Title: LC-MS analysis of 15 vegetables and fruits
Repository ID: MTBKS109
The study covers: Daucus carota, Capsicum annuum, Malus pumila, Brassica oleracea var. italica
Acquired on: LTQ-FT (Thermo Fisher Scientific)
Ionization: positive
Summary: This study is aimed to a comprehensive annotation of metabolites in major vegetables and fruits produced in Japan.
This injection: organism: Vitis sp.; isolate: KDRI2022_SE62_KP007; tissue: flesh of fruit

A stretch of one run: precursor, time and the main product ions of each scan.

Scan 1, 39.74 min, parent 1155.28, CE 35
541.17   61
697.30   76
728.74   72
738.25   51
862.24   69
867.16   50
935.44   82
985.58   59
1006.11   91
1045.23   100

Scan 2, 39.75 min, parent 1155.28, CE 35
426.99   41
517.15   33
551.47   29
577.06   92
578.56   48
580.01   29
653.03   100
864.97   31
867.18   65
985.02   30

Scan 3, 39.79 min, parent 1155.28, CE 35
577.26   21
579.06   73
597.11   29
831.40   19
866.97   47
962.27   16
1005.63   55
1108.21   48
1114.75   16
1132.93   100

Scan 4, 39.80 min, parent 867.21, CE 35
291.09   36
397.70   27
407.17   49
409.18   41
425.02   63
437.09   27
535.21   58
576.99   100
577.98   81
579.11   70

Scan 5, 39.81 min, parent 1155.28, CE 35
383.23   38
411.03   43
576.75   97
579.29   56
588.95   99
727.32   78
867.23   100
967.49   44
1136.18   41
1144.40   98

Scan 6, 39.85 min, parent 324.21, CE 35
212.15   3
268.15   100
306.03   2

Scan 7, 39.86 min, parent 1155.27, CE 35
379.15   100
407.41   65
411.44   69
529.35   49
620.92   63
697.28   52
867.17   53
987.15   55
1003.06   97
1004.18   72

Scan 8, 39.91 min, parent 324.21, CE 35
212.05   4
268.15   100
306.12   1

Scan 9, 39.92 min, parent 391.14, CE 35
148.90   40
241.11   100
253.12   24
271.10   33
295.07   16
313.10   13
325.18   16
337.08   29
355.15   22
373.20   89

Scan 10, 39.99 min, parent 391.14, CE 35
148.90   36
241.09   100
253.05   23
271.17   30
295.14   14
313.05   10
325.06   13
337.10   31
355.19   22
373.21   83

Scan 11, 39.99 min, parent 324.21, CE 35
212.14   3
268.18   100
305.99   1

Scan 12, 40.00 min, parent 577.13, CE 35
247.04   100
271.11   28
289.12   63
301.07   25
409.14   80
415.16   31
425.21   85
448.01   73
451.15   21
559.04   43

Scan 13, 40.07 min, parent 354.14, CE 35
149.97   23
205.14   8
225.08   4
249.05   4
275.19   10
281.13   63
292.15   25
293.27   21
310.25   100
336.26   7

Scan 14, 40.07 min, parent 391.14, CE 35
148.92   78
166.95   17
241.06   100
253.14   21
271.07   35
278.96   18
295.12   17
337.12   27
355.20   16
373.17   78

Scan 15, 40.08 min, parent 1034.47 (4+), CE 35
958.89   25
1005.04   23
1009.78   73
1016.45   22
1150.49   23
1230.60   22
1236.68   28
1340.38   44
1341.34   23
1345.73   100

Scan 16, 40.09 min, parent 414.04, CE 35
159.09   3
294.06   14
301.17   8
309.42   2
324.09   100
367.92   4
395.66   34
397.09   3
405.30   3
407.52   6

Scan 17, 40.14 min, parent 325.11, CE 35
144.85   2
162.89   2
212.01   4
259.01   2
268.13   100
269.17   20
271.03   5
288.77   16
306.37   1
307.16   3

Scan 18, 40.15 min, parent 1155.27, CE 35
417.44   61
535.31   18
578.24   13
685.07   33
993.27   14
1003.24   22
1038.08   21
1100.47   13
1117.53   100
1136.00   39

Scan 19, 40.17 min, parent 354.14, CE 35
150.03   25
188.08   4
205.11   9
267.08   6
275.23   12
281.11   66
292.19   22
293.19   19
310.18   100
336.29   5

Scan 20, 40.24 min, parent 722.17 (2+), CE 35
425.38   55
463.01   51
572.25   62
576.65   100
579.31   56
703.08   56
1136.23   51
1152.26   56
1152.94   63
1155.34   61

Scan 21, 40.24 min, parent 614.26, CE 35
398.56   24
462.19   37
475.16   36
524.08   78
533.94   38
544.09   60
554.69   100
591.78   53
596.56   67
598.58   27

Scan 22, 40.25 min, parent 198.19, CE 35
68.91   45
80.93   43
82.86   100
92.88   47
94.88   61
96.97   75
99.95   39
106.94   41
121.00   58
179.98   53

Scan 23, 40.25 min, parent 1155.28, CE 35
558.70   100
576.62   75
578.99   43
847.92   54
865.35   84
984.40   55
1002.12   69
1092.82   65
1119.50   58
1136.40   97

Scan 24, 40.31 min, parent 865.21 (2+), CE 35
425.35   56
452.91   47
535.17   43
576.78   73
579.05   100
696.77   63
697.49   59
848.10   46
1155.27   47
1444.28   41

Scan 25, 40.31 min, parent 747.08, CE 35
299.16   11
475.20   34
525.79   19
579.28   81
593.97   18
627.63   16
693.28   97
725.34   100
727.76   22
728.47   85

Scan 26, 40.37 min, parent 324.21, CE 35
212.04   3
268.16   100

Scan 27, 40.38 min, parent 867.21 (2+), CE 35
407.05   32
425.04   39
437.29   21
577.10   100
579.22   21
698.87   22
741.27   33
850.15   37
1442.00   40
1444.09   19

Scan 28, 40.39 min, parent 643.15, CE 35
317.19   5
319.14   30
335.53   14
481.14   100
510.23   7
547.21   3
553.17   4
586.41   5
606.89   4
625.38   7

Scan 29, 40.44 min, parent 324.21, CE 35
212.07   3
268.14   100
306.18   1

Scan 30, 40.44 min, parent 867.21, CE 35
407.29   21
450.97   22
558.92   19
559.53   27
577.14   100
579.24   53
698.65   17
712.75   20
714.19   35
849.11   33

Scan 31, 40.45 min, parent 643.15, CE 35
319.01   27
335.40   6
339.30   3
394.58   4
416.18   6
417.39   5
481.09   100
510.32   3
611.42   4
625.35   7

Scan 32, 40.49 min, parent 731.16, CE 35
247.10   38
273.25   15
287.13   14
289.18   26
301.14   29
409.16   100
427.08   56
442.96   49
563.09   38
579.11   58

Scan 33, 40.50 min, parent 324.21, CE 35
212.01   4
268.19   100
306.28   1

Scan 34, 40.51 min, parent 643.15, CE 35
319.18   39
335.38   5
395.49   6
399.31   3
457.87   3
481.15   100
545.37   10
553.39   7
577.75   4
606.97   6

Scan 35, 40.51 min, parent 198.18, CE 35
80.90   46
82.94   100
92.95   48
94.92   54
96.89   96
99.97   40
106.92   67
110.89   45
120.96   51
180.07   67

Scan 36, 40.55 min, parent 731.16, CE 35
247.13   44
273.06   29
287.08   16
289.11   27
301.07   41
409.18   100
427.07   72
443.01   54
563.16   40
579.15   72

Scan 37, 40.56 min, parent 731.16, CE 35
247.08   56
272.83   30
301.04   41
409.11   96
410.16   43
427.02   100
442.90   51
563.18   32
579.15   68
580.17   41

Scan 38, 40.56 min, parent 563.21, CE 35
200.93   8
203.02   22
351.13   9
365.23   17
381.16   35
401.24   40
430.98   22
533.47   8
545.23   100
546.27   24

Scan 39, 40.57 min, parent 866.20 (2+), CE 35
289.07   54
391.16   54
425.31   100
516.95   57
560.06   50
566.51   62
577.03   59
578.29   92
713.09   73
1442.99   56

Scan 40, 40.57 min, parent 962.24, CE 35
375.00   41
667.25   30
800.93   19
826.59   69
896.66   100
916.21   35
930.36   57

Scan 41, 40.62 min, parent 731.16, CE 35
247.11   52
271.05   21
272.98   27
289.12   30
301.04   42
409.18   100
427.10   68
443.09   53
563.15   45
579.10   70

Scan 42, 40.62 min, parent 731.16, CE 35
247.08   49
289.13   25
300.96   45
409.09   100
410.10   31
427.02   67
442.95   55
562.98   37
579.11   71
580.15   26

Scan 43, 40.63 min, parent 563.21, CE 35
201.02   13
203.09   28
351.01   6
365.27   13
381.25   31
401.30   71
402.27   9
545.28   100
546.33   31
548.40   13

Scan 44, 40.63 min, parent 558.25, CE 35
207.07   15
313.25   9
331.10   100
340.88   15
343.25   14
344.76   11
360.86   75
467.61   5
522.96   43
541.14   7

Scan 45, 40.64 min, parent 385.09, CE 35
259.05   11
264.86   7
276.99   41
294.96   85
306.98   7
324.99   62
330.92   4
336.94   8
349.02   39
367.00   100

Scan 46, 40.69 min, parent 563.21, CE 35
185.00   6
200.94   8
203.06   14
365.11   19
381.19   27
383.15   10
401.28   50
545.22   100
546.30   17
547.88   6

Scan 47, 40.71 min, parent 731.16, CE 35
247.03   52
289.04   28
301.05   56
409.14   100
410.08   41
427.10   76
442.92   51
563.19   46
579.09   56
580.14   38

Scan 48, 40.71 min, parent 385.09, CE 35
258.99   8
264.95   9
276.97   41
294.92   93
306.97   11
325.02   57
331.00   6
336.90   9
349.04   41
367.03   100

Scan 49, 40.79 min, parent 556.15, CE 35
287.09   1
305.18   1
359.19   2
376.12   13
377.05   4
394.11   100
511.23   6
512.32   2
520.28   2
538.13   3

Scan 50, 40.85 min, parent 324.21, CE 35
212.04   3
268.14   100
306.02   1

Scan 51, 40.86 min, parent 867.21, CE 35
289.12   33
290.77   65
541.35   30
577.11   90
578.39   33
579.26   42
696.80   63
715.32   37
833.98   51
849.22   100

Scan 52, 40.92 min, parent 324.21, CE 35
212.07   3
268.15   100
306.11   1

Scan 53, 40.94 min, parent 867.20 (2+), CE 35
425.06   63
451.06   59
535.18   100
576.99   59
579.02   65
712.85   36
715.06   25
741.27   53
1154.01   27
1444.26   38

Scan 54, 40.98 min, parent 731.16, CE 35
247.03   48
273.04   26
289.03   25
301.10   38
409.13   100
427.09   69
442.98   42
561.11   17
563.09   37
579.16   67

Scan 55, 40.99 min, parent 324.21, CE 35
212.00   3
268.16   100
306.03   1

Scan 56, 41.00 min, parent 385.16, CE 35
160.06   2
187.99   2
205.99   100
259.04   1
277.00   5
294.92   8
325.00   7
348.98   6
367.03   12
368.05   10

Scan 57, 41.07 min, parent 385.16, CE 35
160.02   1
188.08   2
206.00   100
295.02   1
367.09   4
367.96   10

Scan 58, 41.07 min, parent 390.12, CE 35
173.01   4
185.01   6
203.02   2
210.03   3
228.02   100
229.05   1
270.18   3
298.21   4
318.10   1
344.27   2

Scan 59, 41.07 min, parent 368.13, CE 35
187.08   8
188.05   12
206.09   55
248.16   73
272.05   4
290.27   3
302.07   4
314.18   5
332.18   25
350.22   100

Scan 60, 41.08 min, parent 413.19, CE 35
117.95   1
146.01   1
160.01   4
188.10   7
205.96   100
248.17   2
368.19   3
395.34   1
